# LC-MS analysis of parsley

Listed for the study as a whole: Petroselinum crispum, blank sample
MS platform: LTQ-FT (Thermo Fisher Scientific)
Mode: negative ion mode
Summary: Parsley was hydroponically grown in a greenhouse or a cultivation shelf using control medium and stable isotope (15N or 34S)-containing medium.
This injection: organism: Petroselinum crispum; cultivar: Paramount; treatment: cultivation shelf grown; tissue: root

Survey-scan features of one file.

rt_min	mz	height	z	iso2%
47.21	505.2282	6.0e4	-	-
47.21	669.2019	4.5e4	-	-
47.21	529.1393	3.3e4	-	-
47.21	733.2341	2.6e4	-	-
47.27	371.1708	8.0e4	-	-
47.27	545.1867	6.2e4	-	-
47.27	710.3042	4.8e4	-	-
47.27	659.2529	4.6e4	-	-
47.27	1103.4085	3.1e4	1	-
47.27	499.1861	2.8e4	-	-
47.32	847.2651	1.0e5	1	-
47.32	308.0202	2.7e4	-	-
47.32	617.0481	2.7e4	-	-
47.38	565.1707	9.5e4	-	-
47.38	1159.3298	8.3e4	-	-
47.38	494.0934	6.5e4	-	-
47.38	477.1035	6.0e4	-	-
47.38	491.2127	5.1e4	-	-
47.38	869.3055	2.7e4	-	-
47.38	523.1098	2.0e4	-	-
47.44	1041.3266	8.0e4	1	-
47.44	923.2967	4.2e4	1	-
47.49	909.3146	8.2e4	-	-
47.49	629.1726	6.9e4	-	-
47.49	627.1536	5.8e4	-	-
47.49	575.2725	3.7e4	-	-
47.49	692.1762	2.8e4	-	-
47.55	865.1974	4.8e4	-	-
47.60	181.0717	3.9e4	-	-
47.60	631.1154	3.9e4	-	-
47.60	1337.3819	3.1e4	-	-
47.60	373.1872	3.0e4	-	-
47.66	419.1918	5.4e4	-	-
47.66	421.0811	4.6e4	-	-
47.66	887.3130	1.6e4	-	-
47.70	519.2150	1.1e5	-	-
47.70	962.2486	6.3e4	-	-
47.70	783.1605	5.2e4	-	-
47.70	599.2146	3.4e4	-	-
47.75	1255.3070	5.3e4	-	-
